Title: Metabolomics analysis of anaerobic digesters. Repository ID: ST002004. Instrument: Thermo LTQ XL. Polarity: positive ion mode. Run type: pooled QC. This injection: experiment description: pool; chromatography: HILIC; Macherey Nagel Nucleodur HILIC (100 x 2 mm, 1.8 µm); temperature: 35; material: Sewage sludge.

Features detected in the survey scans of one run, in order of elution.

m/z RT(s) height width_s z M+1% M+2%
146.094 1399 1.1e4 12 - - -
268.097 1399 2.0e4 6 - - -
155.087 1399 1.3e4 14 - - -
281.188 1399 1.0e4 30 - - -
64.015 1400 2.6e5 19 - - -
81.987 1400 2.3e4 14 - - -
325.072 1400 1.4e4 23 - - -
123.091 1401 2.9e5 22 - - -
286.107 1401 1.2e4 20 - - -
567.328 1401 1.1e4 24 - - -
288.118 1402 8.7e3 5 - - -
330.336 1403 1.0e4 97 - - -
166.106 1404 1.4e5 57 - - -
81.044 1404 1.4e4 25 - - -
56.049 1404 7.8e3 6 - - -
165.109 1405 2.6e5 26 - - -
224.128 1407 8.7e3 46 - - -
164.125 1407 7.8e3 5 - - -
83.060 1409 1.1e4 15 - - -
81.987 1409 2.0e4 8 - - -
195.122 1409 8.8e3 9 - - -
60.044 1410 3.7e5 14 - - -
287.116 1410 8.5e4 6 - - -
176.139 1411 6.1e4 148 - - -
326.067 1412 1.0e4 17 - - -
164.099 1413 1.5e4 7 - - -
146.094 1413 1.3e4 6 - - -
95.060 1413 7.9e3 12 - - -
114.091 1414 1.7e4 27 - - -
60.057 1414 8.6e3 11 - - -
81.987 1415 2.2e4 35 - - -
114.091 1415 1.8e4 14 - - -
64.015 1416 2.6e5 14 1 2 -
166.114 1416 1.2e4 11 - - -
146.099 1416 9.9e3 49 - - -
60.044 1417 3.6e5 6 - - -
242.284 1417 2.8e4 97 1 27 -
286.120 1417 1.2e4 9 - - -
146.980 1417 1.0e4 14 - - -
164.121 1417 1.0e4 43 - - -
